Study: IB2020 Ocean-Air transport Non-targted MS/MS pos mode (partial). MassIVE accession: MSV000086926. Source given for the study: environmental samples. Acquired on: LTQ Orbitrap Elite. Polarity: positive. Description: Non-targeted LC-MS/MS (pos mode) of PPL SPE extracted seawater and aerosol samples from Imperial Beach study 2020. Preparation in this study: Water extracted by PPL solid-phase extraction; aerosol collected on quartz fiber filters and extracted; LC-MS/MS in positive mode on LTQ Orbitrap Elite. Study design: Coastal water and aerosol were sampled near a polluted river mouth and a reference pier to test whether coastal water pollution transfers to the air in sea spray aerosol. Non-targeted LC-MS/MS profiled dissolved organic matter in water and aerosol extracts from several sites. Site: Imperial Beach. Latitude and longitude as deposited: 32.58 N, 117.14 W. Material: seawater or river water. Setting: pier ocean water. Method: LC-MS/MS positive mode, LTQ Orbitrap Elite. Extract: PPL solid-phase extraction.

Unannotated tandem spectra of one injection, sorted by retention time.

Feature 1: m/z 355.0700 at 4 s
m/z & rel. int. \\
70.036 & 422 \\
73.046 & 560 \\
91.057 & 9999 \\
103.078 & 435 \\
114.073 & 505 \\
128.065 & 556 \\
155.855 & 424 \\
226.856 & 406 \\
236.919 & 431 \\
246.082 & 438 \\
253.729 & 467 \\
268.978 & 4167 \\
285.008 & 8310 \\
286.988 & 1970 \\
303.019 & 4746 \\
355.069 & 9081 \\

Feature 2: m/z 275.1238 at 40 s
m/z & rel. int. \\
139.017 & 54 \\
141.103 & 74 \\
167.082 & 104 \\
200.079 & 69 \\
201.089 & 73 \\
215.107 & 72 \\
227.103 & 209 \\
229.084 & 109 \\
231.114 & 61 \\
231.150 & 80 \\
233.150 & 57 \\
239.103 & 97 \\
243.048 & 71 \\
247.073 & 63 \\
247.108 & 65 \\
257.057 & 199 \\
257.092 & 91 \\
257.127 & 92 \\
257.165 & 146 \\
258.041 & 66 \\
258.149 & 69 \\
260.100 & 1182 \\
275.121 & 9999 \\

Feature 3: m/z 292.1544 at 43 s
m/z & rel. int. \\
65.903 & 95 \\
69.053 & 98 \\
69.914 & 86 \\
77.002 & 94 \\
83.011 & 97 \\
85.956 & 104 \\
119.885 & 93 \\
160.818 & 95 \\
188.924 & 168 \\
194.103 & 150 \\
215.036 & 108 \\
222.235 & 105 \\
274.109 & 207 \\
274.144 & 382 \\
274.895 & 90 \\
292.155 & 9999 \\

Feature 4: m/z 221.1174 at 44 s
m/z & rel. int. \\
109.064 & 194 \\
119.085 & 173 \\
133.101 & 238 \\
137.059 & 232 \\
147.080 & 238 \\
147.116 & 236 \\
151.074 & 283 \\
159.065 & 532 \\
161.059 & 388 \\
161.096 & 771 \\
163.076 & 147 \\
163.112 & 223 \\
165.054 & 4450 \\
165.090 & 208 \\
175.075 & 496 \\
175.087 & 226 \\
175.110 & 674 \\
175.148 & 157 \\
179.070 & 242 \\
179.106 & 3315 \\
189.055 & 244 \\
193.086 & 253 \\
193.099 & 224 \\
193.122 & 448 \\
203.069 & 612 \\
203.105 & 941 \\
203.143 & 261 \\
221.114 & 9999 \\

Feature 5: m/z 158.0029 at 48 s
m/z & rel. int. \\
97.007 & 1507 \\
106.992 & 2098 \\
125.002 & 9999 \\
130.008 & 417 \\
148.018 & 503 \\
158.002 & 905 \\

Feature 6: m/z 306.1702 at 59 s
m/z & rel. int. \\
66.035 & 618 \\
68.044 & 541 \\
112.972 & 584 \\
162.091 & 612 \\
173.947 & 642 \\
185.136 & 3215 \\
199.847 & 606 \\
218.081 & 654 \\
220.060 & 664 \\
230.049 & 1064 \\
245.092 & 748 \\
245.130 & 935 \\
247.075 & 1054 \\
261.087 & 2522 \\
261.124 & 5746 \\
263.104 & 1609 \\
263.136 & 2381 \\
263.174 & 3869 \\
271.075 & 670 \\
271.107 & 1061 \\
279.099 & 2154 \\
279.135 & 1185 \\
289.082 & 5141 \\
289.119 & 9999 \\
289.154 & 1377 \\
290.103 & 620 \\

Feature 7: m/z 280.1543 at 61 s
m/z & rel. int. \\
176.106 & 52 \\
182.847 & 52 \\
190.087 & 86 \\
218.081 & 77 \\
220.060 & 94 \\
221.092 & 54 \\
234.077 & 150 \\
234.113 & 67 \\
235.107 & 99 \\
248.112 & 69 \\
262.068 & 237 \\
262.105 & 349 \\
262.146 & 84 \\
263.103 & 119 \\
280.155 & 9999 \\

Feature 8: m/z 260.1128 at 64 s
m/z & rel. int. \\
125.060 & 97 \\
128.070 & 70 \\
129.102 & 105 \\
130.086 & 92 \\
136.076 & 113 \\
147.112 & 168 \\
150.055 & 156 \\
152.070 & 764 \\
153.055 & 71 \\
154.085 & 384 \\
160.096 & 653 \\
164.071 & 105 \\
180.064 & 222 \\
182.081 & 753 \\
184.097 & 101 \\
186.075 & 382 \\
200.091 & 444 \\
210.076 & 385 \\
212.091 & 440 \\
214.107 & 2527 \\
224.091 & 722 \\
228.087 & 84 \\
232.061 & 78 \\
232.098 & 111 \\
242.101 & 501 \\
242.139 & 61 \\
245.090 & 115 \\
260.110 & 9999 \\

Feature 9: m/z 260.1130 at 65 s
m/z & rel. int. \\
84.081 & 114 \\
125.060 & 143 \\
129.102 & 161 \\
130.086 & 92 \\
136.076 & 142 \\
147.112 & 248 \\
152.070 & 778 \\
152.847 & 82 \\
154.086 & 386 \\
160.096 & 615 \\
161.092 & 99 \\
178.050 & 83 \\
180.066 & 193 \\
182.081 & 771 \\
184.096 & 102 \\
186.076 & 324 \\
188.069 & 62 \\
196.098 & 95 \\
200.091 & 461 \\
210.076 & 390 \\
212.091 & 466 \\
214.107 & 2771 \\
224.091 & 592 \\
228.088 & 97 \\
232.097 & 147 \\
242.102 & 493 \\
245.090 & 172 \\
260.110 & 9999 \\

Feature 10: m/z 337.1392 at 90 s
m/z & rel. int. \\
168.067 & 116 \\
205.099 & 106 \\
248.092 & 111 \\
261.122 & 107 \\
273.085 & 121 \\
273.123 & 181 \\
274.108 & 135 \\
275.104 & 99 \\
275.140 & 206 \\
276.089 & 121 \\
277.081 & 137 \\
277.119 & 142 \\
287.102 & 99 \\
291.098 & 406 \\
291.132 & 339 \\
293.112 & 98 \\
293.150 & 175 \\
295.096 & 95 \\
301.085 & 120 \\
301.119 & 424 \\
305.114 & 177 \\
309.111 & 118 \\
319.093 & 897 \\
319.129 & 2234 \\
319.165 & 173 \\
320.077 & 110 \\
320.114 & 127 \\
337.141 & 9999 \\

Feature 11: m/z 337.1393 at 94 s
m/z & rel. int. \\
140.016 & 84 \\
236.844 & 106 \\
247.109 & 82 \\
261.124 & 113 \\
263.101 & 94 \\
273.088 & 131 \\
273.125 & 81 \\
275.102 & 169 \\
275.140 & 122 \\
276.087 & 125 \\
277.083 & 200 \\
277.118 & 183 \\
291.098 & 613 \\
291.134 & 322 \\
293.116 & 148 \\
293.152 & 165 \\
295.094 & 122 \\
295.129 & 93 \\
301.083 & 113 \\
301.119 & 293 \\
305.114 & 222 \\
309.108 & 223 \\
319.093 & 836 \\
319.129 & 2219 \\
319.164 & 155 \\
320.078 & 113 \\
320.115 & 126 \\
337.140 & 9999 \\

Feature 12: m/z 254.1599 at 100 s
m/z & rel. int. \\
119.882 & 716 \\
141.117 & 723 \\
147.081 & 775 \\
148.075 & 1099 \\
151.050 & 5126 \\
190.085 & 1509 \\
194.117 & 1471 \\
198.080 & 2696 \\
208.059 & 769 \\
208.096 & 3079 \\
208.132 & 1578 \\
210.148 & 1064 \\
218.043 & 758 \\
218.081 & 1325 \\
222.075 & 1178 \\
236.055 & 4057 \\
236.091 & 9999 \\
236.127 & 1978 \\
236.162 & 2760 \\
237.124 & 1125 \\

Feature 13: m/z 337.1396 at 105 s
m/z & rel. int. \\
187.076 & 70 \\
220.098 & 76 \\
230.118 & 72 \\
247.110 & 75 \\
248.092 & 75 \\
263.103 & 93 \\
273.086 & 91 \\
273.125 & 128 \\
274.109 & 83 \\
275.103 & 79 \\
275.138 & 167 \\
277.084 & 98 \\
277.119 & 134 \\
291.098 & 242 \\
291.134 & 325 \\
293.114 & 96 \\
293.150 & 169 \\
301.116 & 254 \\
305.113 & 142 \\
309.109 & 104 \\
309.146 & 73 \\
319.093 & 560 \\
319.129 & 1819 \\
319.166 & 144 \\
320.077 & 81 \\
320.114 & 242 \\
328.120 & 72 \\
337.140 & 9999 \\

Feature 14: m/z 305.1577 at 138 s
m/z & rel. int. \\
97.004 & 623 \\
111.020 & 556 \\
144.076 & 491 \\
195.077 & 591 \\
207.137 & 438 \\
209.093 & 416 \\
226.123 & 306 \\
229.096 & 429 \\
243.112 & 384 \\
244.095 & 295 \\
245.094 & 878 \\
255.075 & 313 \\
259.070 & 302 \\
259.110 & 1077 \\
259.144 & 9999 \\
260.090 & 399 \\
261.087 & 617 \\
261.122 & 960 \\
263.103 & 1264 \\
273.086 & 885 \\
273.124 & 509 \\
277.082 & 297 \\
277.117 & 952 \\
277.154 & 363 \\
287.065 & 796 \\
287.101 & 3894 \\
287.138 & 2034 \\
288.086 & 415 \\

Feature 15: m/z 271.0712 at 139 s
m/z & rel. int. \\
145.133 & 55 \\
211.027 & 187 \\
225.091 & 65 \\
225.125 & 55 \\
229.116 & 63 \\
243.101 & 70 \\
253.117 & 81 \\
253.157 & 53 \\
271.071 & 9999 \\

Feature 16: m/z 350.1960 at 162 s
m/z & rel. int. \\
286.107 & 92 \\
290.100 & 74 \\
304.119 & 149 \\
305.148 & 71 \\
314.104 & 68 \\
314.140 & 52 \\
318.097 & 51 \\
318.139 & 75 \\
322.129 & 84 \\
332.114 & 323 \\
332.159 & 201 \\
332.185 & 180 \\
333.107 & 52 \\
333.143 & 153 \\
350.195 & 9999 \\

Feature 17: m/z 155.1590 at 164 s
m/z & rel. int. \\
91.054 & 1553 \\
92.060 & 2771 \\
93.066 & 160 \\
121.098 & 7255 \\
155.159 & 9999 \\

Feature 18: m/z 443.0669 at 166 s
m/z & rel. int. \\
72.057 & 662 \\
185.092 & 3603 \\
198.961 & 5810 \\
200.115 & 214 \\
230.090 & 215 \\
244.105 & 3557 \\
245.113 & 9999 \\
259.129 & 498 \\
315.154 & 841 \\
443.063 & 804 \\

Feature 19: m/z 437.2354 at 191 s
m/z & rel. int. \\
120.080 & 344 \\
124.075 & 218 \\
215.105 & 257 \\
285.111 & 250 \\
327.121 & 259 \\
331.122 & 247 \\
345.138 & 339 \\
347.156 & 225 \\
349.134 & 217 \\
355.119 & 263 \\
356.112 & 233 \\
359.122 & 485 \\
363.113 & 230 \\
373.133 & 776 \\
374.121 & 300 \\
375.145 & 440 \\
377.130 & 547 \\
377.171 & 319 \\
387.115 & 324 \\
391.146 & 856 \\
393.159 & 369 \\
401.126 & 613 \\
401.177 & 415 \\
405.127 & 588 \\
405.166 & 336 \\
419.137 & 1837 \\
419.190 & 779 \\
437.239 & 9999 \\

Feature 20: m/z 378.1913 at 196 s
m/z & rel. int. \\
273.114 & 194 \\
289.150 & 193 \\
291.132 & 218 \\
301.114 & 287 \\
305.145 & 236 \\
315.125 & 197 \\
319.129 & 712 \\
329.111 & 344 \\
329.149 & 221 \\
333.141 & 716 \\
333.180 & 185 \\
334.128 & 323 \\
334.202 & 362 \\
335.158 & 206 \\
335.200 & 302 \\
337.137 & 198 \\
343.122 & 329 \\
343.162 & 207 \\
347.122 & 825 \\
347.159 & 575 \\
351.157 & 284 \\
360.145 & 292 \\
360.183 & 205 \\
361.095 & 227 \\
361.137 & 1999 \\
361.179 & 864 \\
362.122 & 238 \\
378.192 & 9999 \\

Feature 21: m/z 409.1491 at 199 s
m/z & rel. int. \\
243.103 & 473 \\
285.114 & 575 \\
299.128 & 567 \\
302.139 & 543 \\
317.110 & 1069 \\
327.122 & 805 \\
331.092 & 927 \\
331.124 & 1227 \\
335.121 & 611 \\
345.138 & 1484 \\
347.155 & 689 \\
349.102 & 1055 \\
349.139 & 1790 \\
359.125 & 1133 \\
363.112 & 470 \\
363.154 & 2092 \\
364.138 & 526 \\
365.165 & 609 \\
373.134 & 1303 \\
373.176 & 590 \\
374.121 & 474 \\
377.134 & 1966 \\
377.173 & 715 \\
391.104 & 848 \\
391.148 & 4308 \\
391.194 & 1805 \\
392.133 & 606 \\
409.153 & 9999 \\

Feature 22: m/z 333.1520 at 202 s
m/z & rel. int. \\
333.151 & 9999 \\

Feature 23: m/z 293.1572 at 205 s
m/z & rel. int. \\
105.033 & 369 \\
153.110 & 189 \\
171.121 & 9208 \\
172.124 & 689 \\
275.147 & 520 \\
293.157 & 9999 \\

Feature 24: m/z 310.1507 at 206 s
m/z & rel. int. \\
218.082 & 73 \\
218.118 & 86 \\
220.134 & 97 \\
222.114 & 101 \\
232.095 & 224 \\
234.113 & 74 \\
236.093 & 84 \\
246.112 & 292 \\
248.128 & 116 \\
250.106 & 294 \\
260.091 & 172 \\
260.129 & 71 \\
264.087 & 85 \\
264.122 & 479 \\
268.117 & 78 \\
274.108 & 256 \\
274.146 & 94 \\
278.067 & 120 \\
278.100 & 347 \\
278.135 & 109 \\
282.134 & 117 \\
282.181 & 90 \\
291.171 & 90 \\
292.083 & 195 \\
292.118 & 1083 \\
292.154 & 328 \\
292.197 & 199 \\
310.151 & 9999 \\

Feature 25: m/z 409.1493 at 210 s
m/z & rel. int. \\
241.122 & 395 \\
273.113 & 385 \\
285.114 & 382 \\
299.128 & 450 \\
303.122 & 395 \\
317.110 & 394 \\
317.144 & 394 \\
327.124 & 481 \\
329.149 & 374 \\
331.126 & 993 \\
335.123 & 419 \\
345.142 & 899 \\
346.130 & 396 \\
347.152 & 421 \\
349.100 & 433 \\
349.138 & 1160 \\
359.121 & 651 \\
363.156 & 1634 \\
364.138 & 468 \\
365.120 & 415 \\
365.161 & 585 \\
373.130 & 1059 \\
377.133 & 1977 \\
377.172 & 663 \\
391.104 & 440 \\
391.147 & 3204 \\
391.186 & 1285 \\
409.152 & 9999 \\

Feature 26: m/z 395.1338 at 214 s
m/z & rel. int. \\
289.111 & 1349 \\
303.096 & 1216 \\
303.130 & 1335 \\
307.129 & 1082 \\
313.106 & 1058 \\
313.142 & 1059 \\
317.111 & 2044 \\
321.144 & 2458 \\
331.124 & 2252 \\
331.160 & 1800 \\
333.138 & 1419 \\
335.123 & 3272 \\
335.162 & 2418 \\
345.145 & 2774 \\
349.137 & 3533 \\
349.173 & 1306 \\
351.142 & 1208 \\
359.121 & 1934 \\
359.157 & 1356 \\
360.147 & 1024 \\
363.118 & 2818 \\
363.156 & 4902 \\
367.149 & 1143 \\
376.181 & 2309 \\
377.132 & 5331 \\
377.172 & 9999 \\
378.153 & 1207 \\

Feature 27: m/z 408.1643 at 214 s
m/z & rel. int. \\
124.076 & 1481 \\
166.087 & 1460 \\
249.209 & 1549 \\
296.132 & 1899 \\
317.108 & 1345 \\
317.145 & 1792 \\
319.167 & 1514 \\
321.146 & 1606 \\
327.125 & 1527 \\
331.127 & 4066 \\
335.121 & 1510 \\
345.139 & 2707 \\
347.155 & 2390 \\
349.139 & 4671 \\
349.177 & 1486 \\
359.122 & 3067 \\
363.158 & 4177 \\
365.120 & 1659 \\
365.160 & 1546 \\
365.247 & 1387 \\
373.136 & 3070 \\
373.175 & 1338 \\
377.134 & 6551 \\
377.172 & 3419 \\
391.104 & 2028 \\
391.147 & 9999 \\
391.196 & 5280 \\
392.130 & 1700 \\

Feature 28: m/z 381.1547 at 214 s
m/z & rel. int. \\
182.081 & 475 \\
195.065 & 567 \\
271.133 & 451 \\
289.110 & 541 \\
291.130 & 380 \\
293.115 & 400 \\
299.128 & 413 \\
303.126 & 624 \\
307.130 & 443 \\
317.107 & 469 \\
317.140 & 666 \\
318.134 & 452 \\
321.104 & 491 \\
321.143 & 1019 \\
331.129 & 715 \\
335.126 & 753 \\
335.162 & 1060 \\
336.144 & 577 \\
345.142 & 883 \\
346.128 & 422 \\
349.099 & 682 \\
349.139 & 2100 \\
349.177 & 687 \\
363.112 & 1182 \\
363.153 & 3984 \\
363.193 & 685 \\
364.137 & 562 \\
381.160 & 9999 \\

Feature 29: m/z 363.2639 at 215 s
m/z & rel. int. \\
346.128 & 58 \\
363.263 & 9999 \\

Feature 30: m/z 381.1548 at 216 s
m/z & rel. int. \\
182.082 & 1339 \\
257.117 & 1131 \\
261.112 & 1273 \\
275.128 & 1614 \\
289.110 & 1221 \\
299.129 & 1584 \\
303.130 & 1720 \\
307.129 & 2089 \\
317.105 & 1650 \\
317.142 & 2323 \\
319.120 & 1390 \\
319.161 & 1244 \\
321.104 & 1161 \\
321.145 & 3294 \\
331.128 & 2165 \\
335.117 & 2950 \\
335.160 & 3472 \\
336.144 & 1975 \\
337.128 & 1444 \\
337.178 & 1199 \\
345.144 & 2504 \\
349.140 & 6925 \\
349.176 & 1121 \\
353.136 & 1272 \\
363.111 & 3648 \\
363.154 & 9999 \\
363.193 & 2889 \\
364.137 & 1901 \\
